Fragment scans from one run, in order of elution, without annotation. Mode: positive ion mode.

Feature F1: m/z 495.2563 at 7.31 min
80.952; 10
127.069; 10
133.083; 15
177.113; 17
271.276; 12
277.214; 12
285.279; 10
365.198; 14
377.309; 10
383.142; 10
385.146; 24
441.162; 13
441.209; 33
442.204; 21
475.353; 14
479.395; 68
480.370; 14
480.405; 24
493.252; 12
493.295; 12
493.338; 13
495.258; 100

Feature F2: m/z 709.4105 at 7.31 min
98.985; 5
211.099; 2
227.116; 4
245.136; 3
337.100; 6
352.285; 3
365.135; 54
366.089; 4
366.142; 11
366.260; 2
367.150; 4
368.801; 2
369.277; 3
495.301; 3
581.393; 3
583.311; 2
651.382; 2
705.462; 2
706.503; 2
707.402; 6
707.489; 16
709.411; 100

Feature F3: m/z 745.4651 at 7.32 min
101.061; 11
111.046; 24
129.056; 47
183.103; 28
201.112; 100
202.120; 15
255.197; 24
273.172; 7
311.154; 10
327.248; 29
329.164; 25
345.263; 20
401.217; 60
402.224; 12
473.298; 16
474.316; 7
529.264; 24
601.310; 14
603.321; 8
655.405; 10
673.431; 28
674.417; 15

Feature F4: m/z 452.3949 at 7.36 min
109.106; 43
134.099; 52
155.101; 32
175.021; 28
193.199; 26
203.151; 25
233.044; 42
239.149; 37
251.068; 32
273.028; 69
275.230; 34
349.297; 32
413.180; 100
415.322; 26
417.169; 27
417.280; 34
417.318; 40
418.338; 46
432.344; 30
435.346; 79
435.359; 99
436.345; 33

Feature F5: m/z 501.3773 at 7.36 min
113.097; 30
123.107; 28
137.099; 30
167.099; 42
176.157; 34
213.065; 35
225.158; 31
234.081; 31
241.024; 45
241.151; 30
245.107; 28
246.113; 37
261.116; 45
271.101; 30
297.102; 28
307.159; 27
338.255; 37
353.164; 27
362.240; 30
466.333; 39
498.275; 100
499.280; 28

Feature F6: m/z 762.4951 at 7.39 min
129.055; 6
201.117; 11
255.191; 6
337.102; 5
369.215; 6
369.294; 88
370.302; 34
371.319; 10
401.216; 7
445.235; 8
537.306; 14
538.293; 10
555.304; 7
556.313; 5
619.291; 8
673.412; 9
745.481; 6
759.271; 5
759.441; 100
760.354; 9
760.452; 44
762.495; 14

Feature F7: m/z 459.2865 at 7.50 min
89.060; 26
127.040; 7
145.103; 10
145.120; 28
169.017; 7
175.019; 36
176.024; 8
199.007; 7
217.030; 8
253.063; 14
254.072; 8
271.074; 7
273.097; 10
313.196; 8
319.133; 100
320.119; 13
320.141; 12
327.138; 8
329.169; 7
457.308; 21
457.344; 24
459.284; 89

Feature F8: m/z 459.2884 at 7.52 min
89.065; 31
107.067; 16
145.125; 26
163.070; 10
175.018; 52
175.162; 9
197.010; 10
201.028; 15
221.180; 12
233.155; 17
273.092; 13
319.044; 10
319.134; 82
320.138; 31
377.246; 10
393.355; 9
403.227; 13
425.351; 11
439.320; 10
457.308; 19
457.353; 25
459.291; 100

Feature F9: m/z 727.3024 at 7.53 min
143.111; 6
184.072; 10
227.140; 7
252.064; 6
294.239; 5
307.116; 6
331.130; 6
337.106; 100
337.323; 5
338.075; 7
338.113; 16
339.111; 11
401.241; 5
416.253; 6
429.307; 5
434.293; 5
491.108; 6
548.465; 6
653.311; 5
723.422; 7
724.436; 20
725.379; 5

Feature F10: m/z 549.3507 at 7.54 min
177.086; 2
185.069; 1
185.115; 17
190.994; 2
191.016; 2
233.043; 2
245.130; 2
247.072; 5
265.079; 17
266.076; 2
321.147; 4
337.113; 2
405.241; 5
405.283; 1
409.047; 1
409.196; 21
410.181; 4
410.204; 5
491.304; 1
547.323; 1
547.353; 2
549.354; 100

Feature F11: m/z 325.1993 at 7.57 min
158.067; 3
161.092; 3
167.068; 3
175.155; 5
181.193; 1
183.115; 2
187.140; 2
209.123; 6
219.204; 5
223.205; 3
265.823; 1
269.138; 3
270.128; 3
274.127; 4
289.192; 3
306.244; 4
325.200; 100

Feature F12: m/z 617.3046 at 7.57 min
115.082; 4
159.122; 5
179.074; 7
195.174; 5
251.051; 5
259.040; 13
269.140; 26
315.027; 5
315.101; 20
316.108; 6
331.087; 7
331.107; 6
389.170; 9
472.283; 5
475.211; 7
515.232; 7
561.237; 6
614.373; 5
614.430; 5
615.378; 5
615.453; 5
617.306; 100

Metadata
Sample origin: Homo sapiens
Mass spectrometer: maXis
This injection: extract: 80% methanol; clinical group: deceased; treatment: decomposition of donor body outdoors; material: skin swab; method: reverse phase C18, positive ESI, maXis II
Dataset: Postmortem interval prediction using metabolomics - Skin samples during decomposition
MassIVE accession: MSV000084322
